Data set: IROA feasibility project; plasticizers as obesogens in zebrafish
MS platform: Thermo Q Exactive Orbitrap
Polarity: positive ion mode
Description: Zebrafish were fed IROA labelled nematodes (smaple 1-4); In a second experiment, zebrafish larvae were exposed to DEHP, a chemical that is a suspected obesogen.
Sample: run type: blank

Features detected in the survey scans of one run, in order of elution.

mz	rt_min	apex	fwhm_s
237.147	10.54	2.3e4	4
183.101	10.55	2.5e4	4
119.086	10.55	7.0e4	5
90.506	10.55	5.9e4	2
90.549	10.55	5.8e4	4
83.037	10.56	4.0e4	6
136.021	10.57	3.4e4	10
118.047	10.57	2.2e4	4
266.172	10.58	6.7e4	2
98.515	10.59	1.6e4	2
121.065	10.59	5.0e4	15
369.263	10.59	1.6e4	2
544.346	10.60	2.3e4	2
99.505	10.60	1.9e4	23
174.994	10.60	1.7e4	7
123.049	10.60	1.3e5	206
222.119	10.60	7.1e4	2
443.239	10.60	2.5e4	2
405.285	10.61	1.1e5	2
242.632	10.61	5.6e4	3
422.311	10.61	5.1e4	2
139.111	10.61	4.9e4	8
230.174	10.61	3.9e4	4
90.506	10.62	6.8e4	7
235.130	10.62	5.8e4	4
195.137	10.62	3.4e4	4
137.132	10.62	2.2e4	17
213.148	10.62	4.6e4	4
102.059	10.63	5.5e4	4
258.206	10.63	1.7e4	3
469.110	10.63	2.7e4	2
311.146	10.63	2.4e4	3
106.539	10.64	2.4e4	3
89.008	10.64	1.6e4	6
209.154	10.64	9.5e4	2
249.145	10.64	5.2e4	3
102.008	10.65	7.8e4	2
153.091	10.65	4.5e4	3
83.517	10.66	7.7e4	2
93.024	10.66	2.5e4	7
